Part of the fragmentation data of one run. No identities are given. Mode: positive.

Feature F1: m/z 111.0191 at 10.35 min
78.9978 Th, 35;
79.0157 Th, 10;
83.9989 Th, 17;
87.0047 Th, 9;
88.0038 Th, 100;
88.0273 Th, 13;
89.0004 Th, 22;
97.0079 Th, 45;
98.0022 Th, 20;
99.0121 Th, 17;
100.0133 Th, 29;
106.0120 Th, 11;
109.0187 Th, 27;
111.0201 Th, 11

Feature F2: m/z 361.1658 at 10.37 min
155.0045 Th, 19;
171.0004 Th, 24;
177.0220 Th, 19;
184.9837 Th, 19;
194.9892 Th, 18;
213.0161 Th, 29;
215.0127 Th, 26;
223.0248 Th, 26;
235.0169 Th, 22;
239.0342 Th, 21;
265.0736 Th, 25;
266.0788 Th, 24;
359.1708 Th, 33;
361.1668 Th, 100

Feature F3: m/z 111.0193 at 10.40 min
77.9979 Th, 21;
79.0007 Th, 67;
83.9779 Th, 10;
87.0046 Th, 10;
88.0043 Th, 100;
89.0033 Th, 12;
92.0051 Th, 10;
97.0093 Th, 63;
97.9986 Th, 10;
99.0110 Th, 24;
100.0125 Th, 84;
106.0152 Th, 19;
109.0144 Th, 28;
111.0208 Th, 37

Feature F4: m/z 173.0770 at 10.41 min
113.9410 Th, 10;
116.9690 Th, 8;
131.9531 Th, 4;
133.9288 Th, 5;
150.0648 Th, 16;
154.9658 Th, 14;
155.9793 Th, 13;
173.0778 Th, 100

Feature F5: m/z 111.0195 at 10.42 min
78.9959 Th, 24;
79.9963 Th, 14;
83.9951 Th, 50;
88.0038 Th, 100;
89.0048 Th, 20;
91.0060 Th, 13;
93.0016 Th, 11;
97.0087 Th, 55;
97.9995 Th, 21;
98.9070 Th, 16;
99.0154 Th, 27;
100.0125 Th, 57;
106.0129 Th, 12;
109.0169 Th, 16

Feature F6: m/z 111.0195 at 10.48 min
77.9991 Th, 26;
78.9991 Th, 49;
88.0040 Th, 100;
89.0021 Th, 9;
96.0099 Th, 15;
97.0088 Th, 82;
97.9980 Th, 24;
99.9488 Th, 11;
100.0131 Th, 42;
106.0197 Th, 14;
107.0204 Th, 16;
109.0180 Th, 39

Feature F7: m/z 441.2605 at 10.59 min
97.1002 Th, 6;
165.0027 Th, 7;
184.0694 Th, 8;
184.8837 Th, 6;
231.9620 Th, 8;
299.0842 Th, 6;
352.1854 Th, 6;
388.7511 Th, 7;
388.9949 Th, 6;
398.3763 Th, 7;
413.2397 Th, 6;
439.2379 Th, 11;
439.3659 Th, 7;
441.2623 Th, 100

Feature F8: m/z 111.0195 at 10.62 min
78.9998 Th, 14;
80.0006 Th, 20;
83.9959 Th, 38;
88.0035 Th, 100;
88.1098 Th, 9;
89.0023 Th, 18;
97.0092 Th, 36;
98.0069 Th, 27;
100.0133 Th, 63;
101.0113 Th, 18;
106.0122 Th, 6;
107.0148 Th, 22;
109.0152 Th, 47;
111.0161 Th, 15

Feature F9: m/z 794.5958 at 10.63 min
184.0718 Th, 100;
185.0747 Th, 5;
339.2900 Th, 4;
478.3329 Th, 4;
605.5475 Th, 19;
606.5516 Th, 26;
653.5507 Th, 7;
654.5212 Th, 5;
655.5708 Th, 5;
656.5696 Th, 4;
790.5527 Th, 12;
791.5620 Th, 9;
792.5746 Th, 12;
794.6064 Th, 27

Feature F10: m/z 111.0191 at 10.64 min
78.9974 Th, 20;
79.9967 Th, 12;
83.9972 Th, 26;
87.0039 Th, 12;
88.0036 Th, 100;
97.0094 Th, 29;
97.9970 Th, 11;
100.0118 Th, 34;
101.0059 Th, 5;
106.0140 Th, 22;
109.0199 Th, 27

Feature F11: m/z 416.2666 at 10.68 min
86.0948 Th, 40;
152.9926 Th, 31;
163.0144 Th, 72;
184.0660 Th, 31;
241.9883 Th, 31;
313.1662 Th, 100;
331.1715 Th, 61;
347.2025 Th, 32;
349.1978 Th, 31;
367.2005 Th, 34;
394.2609 Th, 57;
394.7477 Th, 66;
395.7691 Th, 53;
414.2457 Th, 31

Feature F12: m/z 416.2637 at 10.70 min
152.9942 Th, 52;
163.0170 Th, 49;
165.0237 Th, 45;
174.9902 Th, 76;
177.0026 Th, 44;
184.0723 Th, 61;
189.0052 Th, 66;
295.1969 Th, 48;
312.2674 Th, 56;
313.1742 Th, 100;
331.1695 Th, 75;
344.2072 Th, 45;
394.7401 Th, 55;
404.7589 Th, 71

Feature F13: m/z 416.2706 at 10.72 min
184.9833 Th, 33;
189.0180 Th, 42;
240.0932 Th, 38;
312.2648 Th, 40;
313.2038 Th, 70;
314.1650 Th, 34;
315.0834 Th, 36;
328.1764 Th, 100;
331.1833 Th, 79;
351.1893 Th, 58;
364.1968 Th, 33;
394.7574 Th, 36;
395.7596 Th, 32;
414.3033 Th, 63

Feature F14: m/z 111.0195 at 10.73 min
78.9974 Th, 51;
79.9967 Th, 33;
82.9964 Th, 24;
83.9965 Th, 31;
87.0030 Th, 15;
88.0054 Th, 64;
88.9986 Th, 16;
97.0086 Th, 100;
97.9999 Th, 19;
99.0140 Th, 17;
100.0117 Th, 30;
106.0145 Th, 17;
109.0148 Th, 25;
111.0178 Th, 34

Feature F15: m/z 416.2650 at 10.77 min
109.1032 Th, 79;
173.0086 Th, 89;
177.0031 Th, 65;
181.0229 Th, 63;
184.0708 Th, 95;
185.0142 Th, 58;
313.1648 Th, 82;
315.1555 Th, 76;
329.1829 Th, 68;
331.1780 Th, 74;
341.2382 Th, 63;
350.1906 Th, 89;
395.7647 Th, 100;
414.2903 Th, 74

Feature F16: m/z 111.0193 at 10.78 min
78.9987 Th, 41;
87.0025 Th, 23;
88.0036 Th, 100;
89.0026 Th, 18;
91.0083 Th, 34;
92.9029 Th, 7;
93.0060 Th, 19;
96.0117 Th, 14;
97.0077 Th, 83;
98.0023 Th, 22;
100.0122 Th, 48;
106.0126 Th, 64;
109.0192 Th, 10;
111.0196 Th, 26

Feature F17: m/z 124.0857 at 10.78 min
80.0474 Th, 3;
115.9648 Th, 5;
116.9725 Th, 3;
124.0847 Th, 100

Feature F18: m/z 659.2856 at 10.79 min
166.9977 Th, 7;
188.1059 Th, 10;
243.0297 Th, 7;
308.2932 Th, 12;
324.1032 Th, 7;
338.0262 Th, 9;
339.0207 Th, 7;
350.3148 Th, 10;
400.2509 Th, 8;
457.3547 Th, 9;
559.4302 Th, 10;
570.0786 Th, 7;
657.4205 Th, 9;
659.2863 Th, 100

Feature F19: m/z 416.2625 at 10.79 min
86.0942 Th, 57;
124.9986 Th, 100;
163.0139 Th, 57;
166.0532 Th, 51;
189.0051 Th, 78;
313.1642 Th, 49;
328.1852 Th, 95;
331.1772 Th, 61;
333.1639 Th, 52;
346.1919 Th, 100;
347.1861 Th, 54;
349.1835 Th, 57;
349.1979 Th, 52;
413.7101 Th, 48

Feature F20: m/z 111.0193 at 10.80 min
78.9987 Th, 39;
79.9994 Th, 21;
80.0356 Th, 4;
83.9912 Th, 16;
88.0033 Th, 100;
89.0028 Th, 11;
97.0083 Th, 46;
99.0032 Th, 7;
100.0114 Th, 24;
106.0118 Th, 13;
108.8604 Th, 5;
109.0218 Th, 27

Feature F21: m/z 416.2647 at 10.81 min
174.9876 Th, 29;
185.0122 Th, 55;
193.0541 Th, 31;
210.1272 Th, 31;
315.1662 Th, 32;
328.1805 Th, 54;
329.1868 Th, 48;
331.1760 Th, 100;
332.1768 Th, 44;
333.1826 Th, 67;
346.1964 Th, 41;
349.1848 Th, 34;
404.7695 Th, 32;
413.2734 Th, 31

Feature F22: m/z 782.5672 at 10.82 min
86.0938 Th, 4;
146.9801 Th, 21;
184.0722 Th, 96;
389.3066 Th, 8;
577.5218 Th, 8;
578.5237 Th, 6;
599.5031 Th, 16;
600.4982 Th, 5;
723.4955 Th, 19;
724.4930 Th, 8;
778.5718 Th, 5;
779.5719 Th, 5;
780.5566 Th, 5;
782.5698 Th, 100

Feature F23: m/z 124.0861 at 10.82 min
115.9617 Th, 5;
124.0874 Th, 100

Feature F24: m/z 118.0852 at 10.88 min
77.9316 Th, 8;
118.0839 Th, 100

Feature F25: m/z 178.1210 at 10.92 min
110.0948 Th, 5;
119.0480 Th, 31;
122.0563 Th, 5;
135.9257 Th, 30;
137.9222 Th, 9;
178.1238 Th, 100

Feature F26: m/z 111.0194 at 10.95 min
78.9984 Th, 34;
88.0032 Th, 58;
89.0024 Th, 11;
91.0070 Th, 10;
93.0007 Th, 12;
97.0080 Th, 100;
98.0061 Th, 14;
100.0132 Th, 30;
106.0153 Th, 22;
109.0156 Th, 39

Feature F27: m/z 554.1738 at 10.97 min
207.0327 Th, 42;
223.0625 Th, 42;
224.0602 Th, 13;
225.0435 Th, 38;
226.0434 Th, 17;
266.9966 Th, 28;
281.0504 Th, 31;
285.0089 Th, 24;
299.0608 Th, 32;
355.0709 Th, 80;
356.0691 Th, 23;
371.1003 Th, 100;
372.0992 Th, 29;
387.2599 Th, 12

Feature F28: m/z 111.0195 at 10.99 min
78.9975 Th, 75;
79.9973 Th, 13;
84.9942 Th, 10;
87.8920 Th, 12;
88.0026 Th, 100;
90.0083 Th, 13;
93.0019 Th, 18;
97.0081 Th, 60;
98.9527 Th, 8;
99.0099 Th, 12;
100.0136 Th, 45;
101.0102 Th, 10;
106.0162 Th, 14;
109.0180 Th, 22

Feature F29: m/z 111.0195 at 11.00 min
78.9975 Th, 56;
88.0035 Th, 100;
92.0147 Th, 5;
97.0094 Th, 39;
97.9975 Th, 7;
98.1293 Th, 5;
98.9946 Th, 6;
99.0084 Th, 8;
100.0158 Th, 14;
106.0208 Th, 12;
109.0232 Th, 6

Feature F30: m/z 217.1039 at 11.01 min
109.0791 Th, 9;
114.0538 Th, 12;
151.9428 Th, 8;
175.0913 Th, 9;
175.9801 Th, 8;
181.1560 Th, 11;
197.9774 Th, 8;
217.1043 Th, 100

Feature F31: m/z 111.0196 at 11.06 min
78.9985 Th, 22;
88.0034 Th, 61;
89.0000 Th, 17;
91.0099 Th, 8;
92.0030 Th, 9;
92.9974 Th, 11;
97.0089 Th, 100;
97.9992 Th, 16;
98.9960 Th, 8;
99.9835 Th, 10;
100.0130 Th, 8;
100.9921 Th, 8;
101.0083 Th, 8;
109.0145 Th, 10

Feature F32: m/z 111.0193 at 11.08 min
78.9977 Th, 22;
83.9956 Th, 8;
84.9933 Th, 20;
88.0031 Th, 73;
88.9954 Th, 6;
89.0026 Th, 10;
91.0084 Th, 25;
97.0087 Th, 100;
97.9966 Th, 18;
100.0108 Th, 46;
101.0142 Th, 6;
106.0171 Th, 9;
107.0125 Th, 8;
109.0178 Th, 10

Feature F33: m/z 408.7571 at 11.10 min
86.0951 Th, 100;
124.9970 Th, 49;
163.0161 Th, 32;
181.0281 Th, 36;
295.1913 Th, 73;
296.1971 Th, 42;
313.1664 Th, 42;
313.2014 Th, 39;
331.2144 Th, 81;
332.2181 Th, 35;
336.2057 Th, 54;
338.1795 Th, 33;
339.1804 Th, 55;
354.1958 Th, 33

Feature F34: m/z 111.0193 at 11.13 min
77.9979 Th, 13;
78.9999 Th, 58;
79.9970 Th, 14;
88.0034 Th, 90;
91.0075 Th, 20;
92.0055 Th, 16;
93.0009 Th, 17;
96.9901 Th, 15;
97.0078 Th, 100;
98.0133 Th, 24;
100.0120 Th, 48;
106.0144 Th, 19

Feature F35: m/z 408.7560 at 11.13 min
86.0944 Th, 95;
163.0153 Th, 54;
245.0648 Th, 31;
313.2036 Th, 93;
314.2055 Th, 32;
331.2133 Th, 80;
336.1789 Th, 60;
339.1801 Th, 58;
354.1932 Th, 68;
357.1927 Th, 30;
386.7662 Th, 100;
387.2758 Th, 39;
391.7586 Th, 28;
395.7644 Th, 51

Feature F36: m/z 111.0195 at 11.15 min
78.9978 Th, 58;
83.9968 Th, 87;
88.0036 Th, 100;
89.0043 Th, 36;
97.0100 Th, 69;
97.9975 Th, 36;
102.9594 Th, 28

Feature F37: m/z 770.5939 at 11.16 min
125.0005 Th, 4;
146.9817 Th, 6;
184.0721 Th, 100;
185.0740 Th, 5;
577.5150 Th, 4;
627.5325 Th, 12;
629.5489 Th, 13;
756.5602 Th, 5;
757.5604 Th, 4;
760.5892 Th, 5;
761.5925 Th, 4;
767.5397 Th, 11;
768.5600 Th, 9;
770.6035 Th, 18

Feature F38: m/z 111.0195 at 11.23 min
78.9990 Th, 70;
79.9950 Th, 26;
83.9924 Th, 19;
88.0038 Th, 100;
97.0091 Th, 100;
97.9999 Th, 17;
98.9566 Th, 14;
100.0122 Th, 53;
105.0066 Th, 14;
106.0155 Th, 28;
109.0172 Th, 16

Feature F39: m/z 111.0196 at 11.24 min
78.9970 Th, 56;
81.0784 Th, 25;
83.0804 Th, 19;
84.0047 Th, 18;
88.0039 Th, 100;
91.0106 Th, 23;
92.9996 Th, 19;
96.0120 Th, 15;
97.0097 Th, 96;
98.0048 Th, 19;
100.0129 Th, 76;
101.0113 Th, 17;
106.0162 Th, 15;
109.0187 Th, 63

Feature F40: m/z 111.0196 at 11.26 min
74.9372 Th, 12;
78.9980 Th, 75;
83.9954 Th, 29;
88.0039 Th, 100;
93.0028 Th, 16;
97.0076 Th, 66;
97.9992 Th, 14;
98.9941 Th, 14;
100.0100 Th, 38;
106.0178 Th, 22

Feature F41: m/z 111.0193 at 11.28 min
78.9974 Th, 74;
83.9937 Th, 11;
88.0026 Th, 100;
89.0000 Th, 15;
97.0092 Th, 46;
98.0086 Th, 27;
100.0128 Th, 24;
106.0122 Th, 10;
111.0188 Th, 25

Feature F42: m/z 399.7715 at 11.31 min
99.0346 Th, 23;
162.9438 Th, 34;
165.1603 Th, 38;
184.0662 Th, 31;
313.2050 Th, 47;
330.0898 Th, 26;
331.2097 Th, 38;
332.2145 Th, 26;
339.2268 Th, 100;
341.2576 Th, 33;
388.2823 Th, 26;
397.1204 Th, 24;
397.2892 Th, 64;
399.7690 Th, 89

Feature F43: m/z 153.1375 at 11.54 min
133.9731 Th, 9;
146.9749 Th, 14;
153.1359 Th, 100

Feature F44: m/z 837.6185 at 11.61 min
146.9810 Th, 19;
184.0725 Th, 100;
185.0773 Th, 8;
649.5213 Th, 4;
650.5248 Th, 11;
651.5313 Th, 20;
652.5358 Th, 7;
774.5104 Th, 8;
775.5178 Th, 12;
781.4832 Th, 3;
833.5894 Th, 32;
834.5945 Th, 44;
835.5943 Th, 19;
837.6210 Th, 13

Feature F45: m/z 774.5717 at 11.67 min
124.9988 Th, 2;
164.0076 Th, 3;
184.0727 Th, 100;
185.0733 Th, 4;
629.5466 Th, 4;
630.5502 Th, 3;
731.5054 Th, 3;
756.5551 Th, 10;
757.5576 Th, 5;
771.5871 Th, 3;
772.5700 Th, 2

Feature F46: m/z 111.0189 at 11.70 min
78.9972 Th, 23;
79.9892 Th, 14;
83.9954 Th, 17;
88.0012 Th, 100;
93.0028 Th, 44;
97.0093 Th, 64;
105.9910 Th, 13;
109.0631 Th, 8

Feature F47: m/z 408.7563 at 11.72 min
83.0831 Th, 58;
163.0148 Th, 51;
174.0133 Th, 49;
184.0719 Th, 86;
213.0378 Th, 53;
225.9846 Th, 61;
258.0219 Th, 53;
336.2073 Th, 86;
340.1800 Th, 100;
341.1882 Th, 51;
342.7862 Th, 56;
357.1926 Th, 91;
360.2017 Th, 51;
361.1920 Th, 74

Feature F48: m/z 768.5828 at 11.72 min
120.9649 Th, 8;
146.9800 Th, 12;
164.0049 Th, 6;
184.0729 Th, 100;
185.0758 Th, 14;
563.5397 Th, 8;
627.5342 Th, 10;
629.5542 Th, 7;
630.5513 Th, 7;
709.5175 Th, 17;
710.5210 Th, 9;
761.6011 Th, 6;
766.5671 Th, 14;
768.5828 Th, 49

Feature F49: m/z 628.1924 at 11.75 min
190.9997 Th, 13;
207.0302 Th, 16;
223.0656 Th, 37;
225.0496 Th, 31;
267.0063 Th, 22;
281.0475 Th, 15;
297.0793 Th, 19;
355.0668 Th, 52;
356.0713 Th, 19;
357.0558 Th, 14;
371.1036 Th, 100;
372.0988 Th, 31;
445.1157 Th, 16;
446.1198 Th, 31

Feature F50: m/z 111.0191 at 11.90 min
78.9999 Th, 32;
88.0042 Th, 67;
89.0026 Th, 37;
91.0067 Th, 30;
97.0094 Th, 100;
100.0128 Th, 63;
109.0159 Th, 17;
111.0207 Th, 41

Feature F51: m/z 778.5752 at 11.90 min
86.0957 Th, 20;
146.9809 Th, 89;
184.0721 Th, 95;
387.2890 Th, 11;
577.5233 Th, 31;
599.5001 Th, 68;
600.5024 Th, 19;
639.5729 Th, 11;
723.4916 Th, 100;
724.4984 Th, 24;
774.5931 Th, 16;
775.5406 Th, 13;
775.6032 Th, 16;
778.5782 Th, 20

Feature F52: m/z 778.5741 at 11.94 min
86.0947 Th, 16;
146.9809 Th, 98;
184.0724 Th, 100;
415.3215 Th, 11;
577.5161 Th, 24;
578.5198 Th, 12;
599.4995 Th, 58;
600.5012 Th, 16;
637.5613 Th, 10;
723.4928 Th, 58;
724.4920 Th, 16;
775.5950 Th, 16;
776.6006 Th, 11;
778.5767 Th, 30

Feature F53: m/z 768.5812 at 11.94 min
97.0975 Th, 6;
146.9804 Th, 20;
164.0058 Th, 8;
184.0728 Th, 100;
185.0760 Th, 17;
563.5434 Th, 13;
564.5368 Th, 7;
627.5346 Th, 21;
629.5496 Th, 13;
631.5697 Th, 8;
709.5167 Th, 24;
710.5236 Th, 15;
766.5433 Th, 12;
768.5815 Th, 75

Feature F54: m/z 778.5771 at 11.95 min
146.9814 Th, 84;
184.0724 Th, 100;
387.2884 Th, 14;
415.3200 Th, 12;
577.5161 Th, 32;
599.5004 Th, 62;
600.5046 Th, 17;
637.5498 Th, 9;
723.4929 Th, 61;
724.4971 Th, 21;
775.5566 Th, 10;
775.6114 Th, 14;
776.5917 Th, 9;
778.5793 Th, 27

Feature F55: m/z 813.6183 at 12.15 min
125.0001 Th, 3;
146.9810 Th, 11;
184.0726 Th, 100;
185.0742 Th, 6;
604.5391 Th, 3;
626.5162 Th, 4;
627.5286 Th, 7;
750.5151 Th, 4;
751.5213 Th, 4;
809.5877 Th, 17;
810.5999 Th, 42;
811.6015 Th, 16;
811.6672 Th, 6;
813.6196 Th, 3

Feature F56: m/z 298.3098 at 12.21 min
86.0610 Th, 82;
215.8835 Th, 50;
251.9167 Th, 100;
258.2826 Th, 56;
275.9134 Th, 62;
283.8228 Th, 56;
283.9843 Th, 65

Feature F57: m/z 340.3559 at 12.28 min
85.0984 Th, 4;
88.0597 Th, 6;
140.9973 Th, 4;
165.0198 Th, 7;
191.0320 Th, 3;
207.0712 Th, 4;
209.1344 Th, 4;
235.8855 Th, 4;
281.1037 Th, 4;
299.1465 Th, 8;
322.2600 Th, 5;
338.2159 Th, 4;
338.3396 Th, 11;
340.3589 Th, 100

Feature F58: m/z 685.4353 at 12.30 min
87.0427 Th, 3;
119.0841 Th, 4;
124.9969 Th, 6;
145.0768 Th, 4;
176.1037 Th, 3;
184.0712 Th, 88;
200.1144 Th, 3;
203.1096 Th, 4;
310.3011 Th, 3;
416.2511 Th, 3;
612.0163 Th, 4;
665.4489 Th, 4;
683.4593 Th, 4;
685.4352 Th, 100

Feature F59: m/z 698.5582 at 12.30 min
184.0723 Th, 100;
185.0760 Th, 6;
262.2523 Th, 40;
311.2567 Th, 10;
311.2951 Th, 8;
313.2696 Th, 11;
339.2863 Th, 28;
364.2594 Th, 9;
390.2737 Th, 13;
500.4843 Th, 8;
561.5167 Th, 10;
680.5519 Th, 16;
695.9727 Th, 14;
696.4630 Th, 9

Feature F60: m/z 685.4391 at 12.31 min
87.0420 Th, 3;
104.1109 Th, 2;
184.0730 Th, 77;
185.0777 Th, 5;
256.1814 Th, 2;
361.2462 Th, 2;
374.2447 Th, 2;
415.2311 Th, 2;
637.4803 Th, 2;
646.4698 Th, 2;
665.4731 Th, 3;
683.0571 Th, 2;
683.4243 Th, 2;
685.4366 Th, 100

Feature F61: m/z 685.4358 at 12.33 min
86.0952 Th, 3;
93.8882 Th, 2;
104.1028 Th, 2;
124.9997 Th, 3;
184.0719 Th, 73;
185.0771 Th, 5;
261.1795 Th, 2;
323.9533 Th, 2;
553.3242 Th, 3;
580.6404 Th, 2;
606.1605 Th, 2;
669.9352 Th, 2;
683.1046 Th, 2;
685.4385 Th, 100

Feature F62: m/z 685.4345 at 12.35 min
87.0444 Th, 1;
104.1063 Th, 2;
124.9975 Th, 3;
184.0730 Th, 47;
185.0726 Th, 2;
229.1405 Th, 2;
441.1950 Th, 2;
555.9639 Th, 2;
628.0504 Th, 2;
655.6461 Th, 2;
665.4519 Th, 3;
683.4399 Th, 3;
683.6000 Th, 2;
685.4379 Th, 100

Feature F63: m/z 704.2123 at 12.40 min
184.0719 Th, 71;
223.0623 Th, 47;
225.0419 Th, 42;
281.0499 Th, 46;
285.0091 Th, 31;
299.0616 Th, 32;
355.0679 Th, 86;
359.0264 Th, 32;
371.1003 Th, 100;
372.0988 Th, 35;
373.1007 Th, 29;
429.0883 Th, 29;
445.1200 Th, 38;
563.5370 Th, 59

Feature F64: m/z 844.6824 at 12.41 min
184.0723 Th, 100;
264.2649 Th, 13;
265.2513 Th, 7;
282.2772 Th, 21;
300.2885 Th, 13;
646.6033 Th, 8;
664.6267 Th, 48;
665.6281 Th, 22;
682.6314 Th, 54;
683.6457 Th, 20;
684.6414 Th, 7;
840.6532 Th, 17;
842.6624 Th, 11;
844.6794 Th, 10

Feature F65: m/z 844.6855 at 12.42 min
184.0725 Th, 100;
185.0773 Th, 11;
264.2707 Th, 16;
282.2772 Th, 39;
300.2886 Th, 23;
664.6251 Th, 83;
665.6289 Th, 26;
682.6375 Th, 87;
683.6406 Th, 32;
684.6366 Th, 15;
840.6443 Th, 12;
841.6459 Th, 14;
842.6612 Th, 17;
844.6766 Th, 24

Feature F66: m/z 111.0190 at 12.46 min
78.9995 Th, 30;
88.0026 Th, 100;
97.0076 Th, 34;
97.9990 Th, 32;
100.0135 Th, 30;
106.0137 Th, 17;
111.0190 Th, 11

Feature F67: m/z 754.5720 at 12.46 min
86.0969 Th, 4;
124.9979 Th, 3;
146.9811 Th, 8;
184.0719 Th, 100;
185.0743 Th, 2;
361.2738 Th, 3;
392.2975 Th, 2;
573.4829 Th, 3;
613.5609 Th, 12;
614.5566 Th, 8;
697.4777 Th, 4;
751.5475 Th, 3;
752.5667 Th, 5;
754.5718 Th, 12

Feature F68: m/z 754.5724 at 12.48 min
124.9993 Th, 5;
146.9796 Th, 6;
184.0723 Th, 100;
185.0785 Th, 3;
361.2748 Th, 4;
392.2937 Th, 2;
551.5023 Th, 2;
573.4771 Th, 3;
613.5576 Th, 19;
614.5608 Th, 7;
697.4695 Th, 3;
751.5395 Th, 2;
752.5591 Th, 5;
754.5709 Th, 17

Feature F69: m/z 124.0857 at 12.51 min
83.0597 Th, 1;
124.0855 Th, 100

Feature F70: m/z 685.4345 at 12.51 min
184.0710 Th, 22;
250.2510 Th, 40;
251.2555 Th, 5;
256.2692 Th, 4;
264.2683 Th, 9;
268.2585 Th, 4;
488.4688 Th, 3;
506.4942 Th, 13;
524.5010 Th, 4;
547.4702 Th, 5;
665.4531 Th, 3;
668.5422 Th, 13;
669.5522 Th, 5;
685.4329 Th, 100

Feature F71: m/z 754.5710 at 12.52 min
124.9987 Th, 8;
146.9783 Th, 5;
184.0721 Th, 100;
361.2777 Th, 4;
613.5547 Th, 13;
614.5588 Th, 8;
617.5502 Th, 2;
697.4792 Th, 4;
752.5533 Th, 4;
754.5755 Th, 16

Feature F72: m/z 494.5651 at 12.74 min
91.0542 Th, 2;
124.0480 Th, 2;
124.0613 Th, 3;
209.1887 Th, 2;
332.1175 Th, 3;
393.0009 Th, 2;
407.8278 Th, 3;
422.7555 Th, 2;
444.2825 Th, 3;
452.4969 Th, 3;
456.2281 Th, 2;
469.8324 Th, 2;
480.2816 Th, 2;
494.5655 Th, 100

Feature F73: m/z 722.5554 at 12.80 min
184.0728 Th, 20;
247.2466 Th, 1;
361.2643 Th, 1;
387.3053 Th, 2;
542.4805 Th, 1;
543.4424 Th, 2;
577.5114 Th, 2;
667.4218 Th, 2;
685.4390 Th, 4;
686.4415 Th, 2;
703.6960 Th, 1;
719.5557 Th, 3;
720.5917 Th, 4;
722.5531 Th, 100

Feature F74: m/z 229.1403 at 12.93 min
77.0014 Th, 6;
119.9747 Th, 11;
141.9803 Th, 7;
143.9823 Th, 6;
145.9515 Th, 12;
146.9653 Th, 11;
148.0672 Th, 7;
186.9427 Th, 10;
186.9753 Th, 8;
188.9752 Th, 7;
189.1119 Th, 10;
190.0975 Th, 6;
190.1162 Th, 9;
229.1385 Th, 100

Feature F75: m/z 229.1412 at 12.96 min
119.9706 Th, 7;
130.0881 Th, 7;
130.9672 Th, 7;
131.0940 Th, 7;
149.0703 Th, 7;
165.9673 Th, 6;
167.0593 Th, 6;
168.0735 Th, 5;
186.9823 Th, 8;
211.1158 Th, 6;
214.0862 Th, 6;
229.1403 Th, 100

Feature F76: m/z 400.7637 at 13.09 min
166.0603 Th, 9;
184.0705 Th, 100;
236.0322 Th, 7;
270.0125 Th, 11;
294.1623 Th, 15;
371.2396 Th, 38;
371.7456 Th, 10;
372.2400 Th, 13;
373.2417 Th, 8;
380.2517 Th, 40;
380.7506 Th, 13;
381.2469 Th, 27;
389.2559 Th, 28;
390.2462 Th, 25

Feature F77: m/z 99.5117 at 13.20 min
78.9992 Th, 38;
88.0018 Th, 100;
89.0092 Th, 20;
95.9521 Th, 14;
97.0079 Th, 18;
98.0081 Th, 24

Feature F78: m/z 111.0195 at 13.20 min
78.9978 Th, 28;
83.9952 Th, 24;
84.9920 Th, 16;
87.0032 Th, 4;
88.0037 Th, 100;
88.9987 Th, 11;
91.0092 Th, 11;
97.0081 Th, 70;
98.0003 Th, 9;
100.0135 Th, 38;
106.0129 Th, 23;
109.0160 Th, 16

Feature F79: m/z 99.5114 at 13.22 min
74.9376 Th, 20;
78.9979 Th, 51;
88.0041 Th, 100;
88.9986 Th, 20;
91.0032 Th, 23;
92.9998 Th, 17;
97.0139 Th, 27;
98.0041 Th, 49

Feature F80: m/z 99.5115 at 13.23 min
79.0004 Th, 14;
79.9978 Th, 16;
88.0042 Th, 50;
88.0274 Th, 3;
89.0029 Th, 19;
92.9502 Th, 7;
93.9997 Th, 6;
97.0088 Th, 100;
97.0494 Th, 6;
98.0084 Th, 18

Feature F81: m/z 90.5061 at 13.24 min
78.0027 Th, 3;
78.9972 Th, 47;
79.9958 Th, 3;
83.9957 Th, 20;
86.0048 Th, 4;
88.0044 Th, 100;
89.0022 Th, 14

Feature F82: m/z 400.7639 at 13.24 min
184.0722 Th, 100;
294.1573 Th, 14;
371.2445 Th, 44;
371.7438 Th, 13;
372.2428 Th, 18;
372.7433 Th, 16;
378.7516 Th, 23;
380.2499 Th, 31;
380.7525 Th, 20;
381.2526 Th, 17;
389.2556 Th, 82;
389.7571 Th, 32;
390.2540 Th, 38;
390.7555 Th, 15

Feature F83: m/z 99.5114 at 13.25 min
76.9296 Th, 7;
78.9988 Th, 39;
79.9967 Th, 27;
83.9969 Th, 13;
88.0029 Th, 77;
89.0002 Th, 17;
92.9501 Th, 6;
97.0096 Th, 100;
98.0069 Th, 36

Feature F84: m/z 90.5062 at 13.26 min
78.9978 Th, 32;
79.9988 Th, 3;
83.9971 Th, 8;
88.0036 Th, 100;
89.0030 Th, 4

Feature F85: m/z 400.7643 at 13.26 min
124.9977 Th, 12;
184.0729 Th, 100;
293.1526 Th, 12;
371.2443 Th, 44;
371.7463 Th, 18;
372.2470 Th, 14;
378.7524 Th, 27;
380.2489 Th, 44;
381.2508 Th, 14;
389.2565 Th, 93;
389.7587 Th, 32;
390.2548 Th, 27;
390.7532 Th, 18;
391.2519 Th, 12

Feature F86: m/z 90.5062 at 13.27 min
78.9980 Th, 28;
83.9955 Th, 9;
86.9389 Th, 2;
87.0037 Th, 3;
87.9668 Th, 2;
88.0036 Th, 100;
88.9984 Th, 4

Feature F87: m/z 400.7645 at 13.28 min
184.0735 Th, 83;
294.1591 Th, 13;
371.2444 Th, 47;
371.7434 Th, 19;
372.2444 Th, 17;
372.7444 Th, 14;
380.2510 Th, 40;
380.7526 Th, 9;
381.2497 Th, 17;
389.2559 Th, 100;
389.7570 Th, 47;
390.2559 Th, 33;
390.7525 Th, 17;
391.2538 Th, 10

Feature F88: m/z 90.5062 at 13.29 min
77.9972 Th, 3;
78.9988 Th, 34;
79.9956 Th, 3;
82.9946 Th, 3;
83.9984 Th, 16;
84.9887 Th, 2;
87.0044 Th, 10;
88.0034 Th, 100;
89.0032 Th, 4

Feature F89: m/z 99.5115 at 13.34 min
77.9986 Th, 22;
78.9973 Th, 55;
80.0003 Th, 17;
82.9958 Th, 33;
83.9969 Th, 28;
87.0038 Th, 99;
88.0042 Th, 79;
89.0023 Th, 25;
90.9798 Th, 12;
93.0044 Th, 12;
94.0007 Th, 13;
96.0102 Th, 76;
97.0089 Th, 100;
98.0058 Th, 83

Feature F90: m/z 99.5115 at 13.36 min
77.9979 Th, 11;
78.9978 Th, 20;
79.9965 Th, 15;
83.9963 Th, 6;
84.9929 Th, 5;
87.0037 Th, 79;
88.0036 Th, 100;
89.0030 Th, 7;
90.9433 Th, 4;
93.0004 Th, 13;
96.0106 Th, 11;
97.0095 Th, 49;
97.9995 Th, 11;
98.0082 Th, 14

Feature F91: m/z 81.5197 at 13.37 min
76.5134 Th, 8;
79.0177 Th, 100;
79.5149 Th, 10

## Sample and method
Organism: Mus musculus
Instrument: maXis
Sample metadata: health: autism spectrum disorder model
Data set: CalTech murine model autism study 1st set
